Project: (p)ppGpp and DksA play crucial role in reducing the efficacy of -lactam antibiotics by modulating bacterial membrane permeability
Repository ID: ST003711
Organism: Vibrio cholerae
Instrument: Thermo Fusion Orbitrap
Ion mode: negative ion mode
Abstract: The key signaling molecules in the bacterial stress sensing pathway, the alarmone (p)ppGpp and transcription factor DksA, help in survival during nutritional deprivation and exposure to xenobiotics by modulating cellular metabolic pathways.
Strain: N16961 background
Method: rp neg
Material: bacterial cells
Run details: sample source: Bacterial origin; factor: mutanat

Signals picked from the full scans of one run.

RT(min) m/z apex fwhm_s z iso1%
5.63 174.829 4.2e3 20 - -
5.63 188.998 3.8e3 11 - -
5.63 256.822 3.4e3 27 - -
5.63 198.923 3.0e3 13 - -
5.63 342.948 2.5e3 18 - -
5.66 229.029 3.4e4 9 - -
5.66 116.035 3.2e4 332 - -
5.66 330.167 9.7e3 7 - -
5.66 172.007 6.3e3 11 - -
5.66 198.936 5.9e3 36 - -
5.66 76.988 3.9e3 11 - -
5.66 150.999 3.7e3 14 - -
5.66 156.030 3.3e3 14 - -
5.69 90.996 1.1e4 43 - -
5.69 211.918 8.4e3 199 - -
5.69 262.912 3.4e3 32 - -
5.69 153.056 2.8e3 14 - -
5.72 360.178 1.7e4 7 - -
5.72 279.857 8.7e3 160 - -
5.72 114.990 7.5e3 117 - -
5.72 289.886 6.2e3 195 - -
5.72 365.884 4.5e3 25 - -
5.72 524.849 4.3e3 23 - -
5.72 127.001 3.9e3 18 - -
5.72 383.053 3.8e3 14 - -
5.72 112.040 3.3e3 25 - -
5.72 393.894 3.0e3 34 - -
5.75 158.082 1.5e4 257 - -
5.75 136.863 1.1e4 16 - -
5.75 234.912 4.7e3 18 - -
5.75 324.943 4.2e3 41 - -
5.75 151.040 4.2e3 23 - -
5.75 191.020 3.8e3 53 - -
5.75 153.900 2.9e3 14 - -
5.75 592.836 2.8e3 20 - -
5.78 258.916 2.4e4 371 - -
5.78 164.927 2.3e4 96 - -
5.78 103.040 1.4e4 395 - -
5.78 438.874 4.6e3 20 - -
5.78 302.991 3.7e3 55 - -
5.78 352.912 3.1e3 9 - -
5.81 790.067 2.2e4 9 1 28
5.81 808.077 1.7e4 7 - -
5.81 394.530 1.6e4 11 - -
5.81 261.125 1.5e4 5 - -
5.81 298.177 1.4e4 7 - -
5.81 365.889 4.1e3 23 - -
5.81 272.981 3.7e3 11 - -
5.81 193.952 3.2e3 36 - -
5.81 319.889 2.7e3 18 - -
5.84 90.993 1.8e4 23 - -
5.84 91.014 1.4e4 12 - -
5.84 502.252 1.4e4 7 - -
5.84 312.193 7.5e3 9 - -
5.84 257.955 3.2e3 16 - -
5.87 161.850 4.5e3 43 - -
5.90 149.024 5.3e3 27 - -
5.90 88.988 5.1e3 50 - -
5.90 561.541 5.0e3 7 - -
5.90 233.861 4.2e3 43 - -
5.90 424.911 4.1e3 28 - -
5.90 330.899 3.4e3 18 - -
5.92 91.235 7.0e3 32 - -
5.92 420.841 5.1e3 46 - -
5.92 229.937 4.9e3 181 - -
5.92 68.996 4.8e3 43 - -
5.92 576.864 4.1e3 21 - -
5.92 102.933 3.6e3 23 - -
5.92 217.952 3.5e3 20 - -
5.92 139.040 3.3e3 23 - -
5.92 452.850 3.1e3 18 - -
5.92 230.900 2.6e3 21 - -
5.95 137.024 3.6e4 7 - -
5.95 138.056 3.4e4 7 - -
5.95 91.014 2.2e4 57 - -
5.95 238.937 6.3e3 200 - -
5.95 140.035 4.1e3 37 - -
5.95 145.942 3.7e3 28 - -
5.95 403.879 3.4e3 50 - -
5.98 146.988 5.8e3 55 - -
5.98 243.947 3.4e3 27 - -
6.01 225.077 9.8e3 7 - -
6.01 181.087 9.0e3 7 - -
6.01 100.004 4.6e3 103 - -
6.01 364.878 3.2e3 14 - -
6.04 130.944 3.5e4 163 - -
6.04 91.013 1.1e4 21 - -
6.04 350.136 5.9e3 9 - -
6.04 285.001 4.2e3 28 - -
6.04 141.019 4.2e3 21 - -
6.04 167.837 4.0e3 16 - -
6.04 361.872 3.8e3 44 - -
6.04 306.924 3.8e3 62 - -
6.04 76.988 3.7e3 14 - -
6.04 393.894 3.0e3 19 - -
6.04 375.844 2.9e3 14 - -
6.04 95.025 2.8e3 11 - -
6.07 134.047 3.0e4 11 - -
6.07 139.076 2.6e4 18 - -
6.07 806.132 1.7e4 7 - -
